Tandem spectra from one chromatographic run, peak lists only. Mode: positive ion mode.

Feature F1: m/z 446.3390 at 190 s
[100.0776, 3]; [128.0718, 9]; [140.1077, 3]; [156.1023, 5]; [161.1328, 16]; [253.1943, 3]; [255.2117, 9]; [256.2153, 3]; [271.2049, 20]; [272.2129, 3]; [273.2232, 25]; [274.2270, 4]; [381.2798, 3]; [383.2948, 5]; [428.3158, 100]; [429.3190, 31]; [430.3310, 46]; [431.3344, 10]

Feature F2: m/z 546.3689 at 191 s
[110.0719, 36]; [156.0778, 100]; [157.0808, 6]; [211.1433, 3]; [229.1604, 4]; [255.1749, 3]; [319.2408, 7]; [337.2552, 14]; [338.2559, 3]; [446.3193, 4]; [464.3234, 3]; [492.3203, 42]; [493.3259, 15]; [494.3329, 3]; [510.3307, 40]; [511.3354, 13]; [528.3428, 28]; [529.3496, 10]

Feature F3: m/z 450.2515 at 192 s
[126.0925, 2]; [161.1343, 3]; [250.1077, 6]; [251.1173, 5]; [255.2126, 2]; [265.1316, 4]; [266.1436, 2]; [273.2194, 2]; [310.1333, 10]; [325.1553, 100]; [326.1604, 19]; [327.1660, 2]; [429.3203, 6]; [430.3277, 16]; [431.3341, 8]

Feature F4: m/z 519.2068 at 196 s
[107.0505, 12]; [109.1053, 11]; [163.0807, 15]; [164.9241, 11]; [201.0558, 13]; [227.1593, 14]; [261.1017, 12]; [301.1580, 16]; [339.1735, 12]; [354.1512, 14]; [355.1504, 12]; [367.1440, 34]; [368.1452, 23]; [374.1815, 14]; [400.1547, 16]; [413.1519, 40]; [473.1856, 100]; [474.1919, 42]

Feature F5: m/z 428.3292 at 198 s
[100.0789, 39]; [105.0581, 15]; [119.0861, 13]; [128.0711, 100]; [129.0763, 14]; [133.0626, 13]; [133.1022, 13]; [156.1015, 19]; [161.1370, 25]; [189.0753, 18]; [271.2103, 41]; [286.1462, 12]; [295.2015, 15]; [339.2260, 17]; [410.3044, 26]; [412.3213, 14]

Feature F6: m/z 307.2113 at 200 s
[94.0649, 2]; [105.0697, 3]; [107.0749, 3]; [109.0874, 5]; [110.0966, 2]; [117.0699, 3]; [119.0877, 3]; [122.0975, 88]; [123.1011, 7]; [126.0921, 6]; [136.1153, 4]; [164.1090, 23]; [165.1138, 3]; [180.0999, 7]; [182.1181, 100]; [183.1203, 12]; [247.1829, 17]

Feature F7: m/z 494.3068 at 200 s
[117.0721, 4]; [133.0639, 5]; [232.9289, 4]; [273.2164, 7]; [282.0020, 4]; [327.1136, 4]; [333.1772, 4]; [355.2158, 4]; [368.3281, 10]; [381.1319, 4]; [390.0830, 4]; [396.3326, 11]; [397.3336, 8]; [413.3353, 6]; [414.2518, 7]; [414.3349, 100]; [415.3357, 20]; [494.3009, 12]

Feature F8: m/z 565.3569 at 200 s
[255.1496, 28]; [256.1550, 7]; [287.1730, 24]; [299.1757, 8]; [315.1705, 100]; [316.1716, 21]; [377.2485, 7]; [412.2531, 21]; [413.2693, 7]; [422.2416, 65]; [423.2465, 24]; [424.2581, 14]; [425.2711, 7]; [440.2455, 9]; [441.2618, 17]; [486.2434, 6]; [547.3263, 21]; [565.3557, 10]

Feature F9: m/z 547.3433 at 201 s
[180.1031, 3]; [225.1401, 4]; [255.1479, 3]; [271.1452, 6]; [272.1512, 24]; [273.1561, 5]; [297.1592, 27]; [298.1671, 100]; [299.1712, 19]; [300.1746, 3]; [420.2274, 4]; [422.2437, 49]; [423.2494, 17]; [424.2518, 3]

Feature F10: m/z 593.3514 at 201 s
[126.0895, 2]; [285.1580, 6]; [287.1746, 2]; [299.1754, 48]; [300.1833, 100]; [301.1874, 17]; [302.1928, 4]; [345.1804, 6]; [410.2467, 3]; [422.1622, 2]; [424.2567, 4]; [425.2663, 21]; [426.2736, 5]; [452.1705, 2]; [468.2429, 6]; [469.2626, 4]; [470.2597, 8]; [471.2740, 4]

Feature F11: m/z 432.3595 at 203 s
[135.1212, 6]; [140.1101, 5]; [143.0755, 5]; [147.1150, 6]; [159.1184, 9]; [161.0571, 4]; [161.1348, 36]; [162.1366, 7]; [199.1515, 5]; [253.1983, 5]; [255.2118, 35]; [273.2228, 54]; [274.2255, 28]; [413.3201, 6]; [414.2713, 5]; [414.3357, 100]; [415.3404, 26]; [430.3198, 7]

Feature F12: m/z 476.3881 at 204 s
[112.0756, 15]; [113.0812, 4]; [124.1129, 4]; [133.1004, 3]; [135.1192, 4]; [142.1210, 4]; [143.0853, 4]; [161.1384, 3]; [177.1133, 3]; [187.1473, 4]; [191.0751, 4]; [241.0703, 4]; [281.2310, 6]; [299.2404, 9]; [317.2540, 6]; [458.2717, 6]; [458.3615, 100]; [459.3692, 23]

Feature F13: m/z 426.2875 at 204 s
[126.0935, 3]; [136.1175, 2]; [150.0910, 3]; [165.0530, 2]; [180.1031, 5]; [206.0467, 4]; [272.1212, 2]; [272.1509, 6]; [300.1811, 8]; [301.1916, 100]; [302.1947, 23]; [303.1928, 6]; [339.2295, 2]

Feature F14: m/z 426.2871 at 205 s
[122.0974, 10]; [126.0928, 3]; [150.0968, 2]; [178.0868, 3]; [180.1029, 5]; [199.1189, 2]; [272.1537, 7]; [286.1739, 2]; [300.1817, 10]; [301.1915, 100]; [302.1931, 16]; [303.1697, 7]; [303.1985, 3]

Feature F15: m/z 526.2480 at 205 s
[107.0452, 7]; [120.0824, 9]; [144.0874, 8]; [180.1055, 7]; [217.1340, 13]; [218.1360, 6]; [227.1061, 9]; [236.1022, 7]; [245.1260, 8]; [250.1276, 8]; [261.0978, 11]; [301.1564, 8]; [310.0813, 6]; [351.1481, 6]; [367.1440, 100]; [368.1487, 19]; [395.1330, 17]; [450.1048, 6]

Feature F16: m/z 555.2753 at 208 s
[84.0480, 39]; [173.1383, 55]; [180.1003, 46]; [213.1373, 45]; [252.1654, 37]; [257.1267, 81]; [265.0961, 53]; [311.1431, 39]; [400.1638, 42]; [470.2654, 45]; [496.2467, 60]; [511.2690, 68]; [512.2759, 46]; [520.2426, 43]; [527.2703, 43]; [553.2451, 100]

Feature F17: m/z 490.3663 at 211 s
[135.0796, 27]; [147.0810, 15]; [147.1167, 5]; [149.0957, 14]; [159.1174, 4]; [161.1327, 35]; [162.1345, 4]; [255.2093, 34]; [256.2133, 6]; [273.2199, 100]; [274.2238, 21]; [383.2916, 10]; [384.2940, 3]; [395.2916, 8]; [412.3180, 29]; [413.3207, 9]; [443.3106, 17]; [444.3169, 4]

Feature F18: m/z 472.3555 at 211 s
[135.0799, 40]; [147.0789, 21]; [147.1174, 17]; [149.0950, 20]; [159.1160, 10]; [161.1017, 6]; [161.1328, 68]; [162.1350, 11]; [164.1058, 9]; [173.1326, 11]; [255.2090, 57]; [256.2121, 7]; [273.2193, 100]; [274.2257, 21]; [383.2936, 10]; [412.3155, 41]; [413.3186, 14]; [443.3132, 13]

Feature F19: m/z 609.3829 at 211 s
[117.0591, 5]; [166.0940, 5]; [168.1026, 7]; [180.0992, 29]; [181.0523, 5]; [181.1080, 5]; [283.1422, 5]; [299.0482, 6]; [311.1489, 5]; [355.1431, 5]; [359.1963, 92]; [360.1926, 16]; [482.1454, 14]; [484.2812, 100]; [485.2822, 41]; [486.2734, 5]; [593.3257, 5]; [607.3677, 6]

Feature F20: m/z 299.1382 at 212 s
[103.0552, 5]; [105.0711, 17]; [107.0501, 100]; [108.0529, 12]; [117.0679, 4]; [121.0657, 5]; [131.0525, 6]; [133.0655, 82]; [134.0679, 10]; [145.0671, 38]; [146.0690, 5]; [149.0612, 4]; [159.0799, 6]; [194.0721, 4]; [207.0837, 4]; [220.0903, 4]; [245.0956, 16]; [248.0847, 8]

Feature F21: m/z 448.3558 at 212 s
[119.0689, 4]; [140.1087, 5]; [147.1171, 7]; [156.1068, 5]; [161.1065, 6]; [161.1316, 23]; [165.0924, 5]; [181.0546, 4]; [255.2091, 26]; [256.2147, 12]; [273.2221, 68]; [274.2238, 5]; [383.2887, 5]; [412.3187, 10]; [428.3168, 4]; [430.3286, 100]; [431.3322, 37]; [432.3372, 6]

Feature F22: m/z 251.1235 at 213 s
[109.0523, 3]; [134.0462, 54]; [135.0313, 2]; [140.0310, 3]; [152.0590, 6]; [165.0228, 17]; [167.0262, 9]; [182.0505, 100]; [183.0542, 9]; [184.0355, 2]; [194.0515, 3]

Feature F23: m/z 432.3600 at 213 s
[112.0770, 14]; [140.1086, 2]; [161.1339, 5]; [255.2095, 3]; [273.2230, 5]; [414.3367, 100]; [415.3415, 29]; [416.3461, 5]

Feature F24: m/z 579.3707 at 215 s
[112.0726, 8]; [297.1581, 6]; [299.1651, 7]; [300.1844, 17]; [329.1817, 9]; [350.2178, 6]; [394.2120, 10]; [395.2142, 7]; [408.2286, 6]; [422.2429, 100]; [423.2507, 61]; [424.2572, 40]; [425.2711, 14]; [436.1782, 36]; [437.1747, 14]; [547.3279, 23]; [548.3250, 6]; [549.3404, 7]

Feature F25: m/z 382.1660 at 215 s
[134.0469, 5]; [182.0507, 100]; [183.0535, 7]; [184.0437, 3]; [194.0498, 29]; [250.1127, 49]; [251.1151, 6]

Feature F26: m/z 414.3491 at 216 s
[112.0767, 100]; [113.0807, 10]; [121.1006, 16]; [124.1147, 19]; [147.1196, 14]; [149.0965, 13]; [159.1190, 12]; [161.1355, 37]; [179.0759, 8]; [213.1695, 11]; [255.2131, 31]; [273.2302, 10]; [274.2225, 12]; [331.2158, 7]; [337.2060, 9]; [396.3302, 11]; [398.3266, 18]; [412.3146, 8]

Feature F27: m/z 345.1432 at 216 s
[165.0705, 31]; [166.0790, 61]; [167.0818, 5]; [193.0763, 4]; [201.0476, 100]; [202.0505, 10]; [203.0441, 27]; [204.0458, 2]

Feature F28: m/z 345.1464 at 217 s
[165.0720, 24]; [166.0790, 53]; [167.0811, 7]; [183.0825, 2]; [193.0776, 4]; [201.0480, 100]; [202.0509, 14]; [203.0452, 26]

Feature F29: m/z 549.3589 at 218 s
[126.0918, 2]; [166.0889, 7]; [257.1678, 3]; [299.1765, 24]; [300.1823, 13]; [301.1914, 93]; [302.1947, 17]; [303.1713, 2]; [422.2424, 2]; [424.2603, 100]; [425.2639, 28]; [426.2750, 75]; [427.2790, 18]; [428.2794, 3]

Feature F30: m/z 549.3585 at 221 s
[299.1759, 50]; [300.1832, 100]; [301.1868, 20]; [424.2596, 12]; [425.2662, 18]; [426.2709, 6]

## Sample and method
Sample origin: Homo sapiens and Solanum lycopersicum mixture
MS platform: maXis
Run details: serum percent: 50; extract: 70/30 methanol/water, SPE Oasis HLB; material: mixture of human serum (NIST SRM 1950), human fecal extracts and tomato seedling extract
Data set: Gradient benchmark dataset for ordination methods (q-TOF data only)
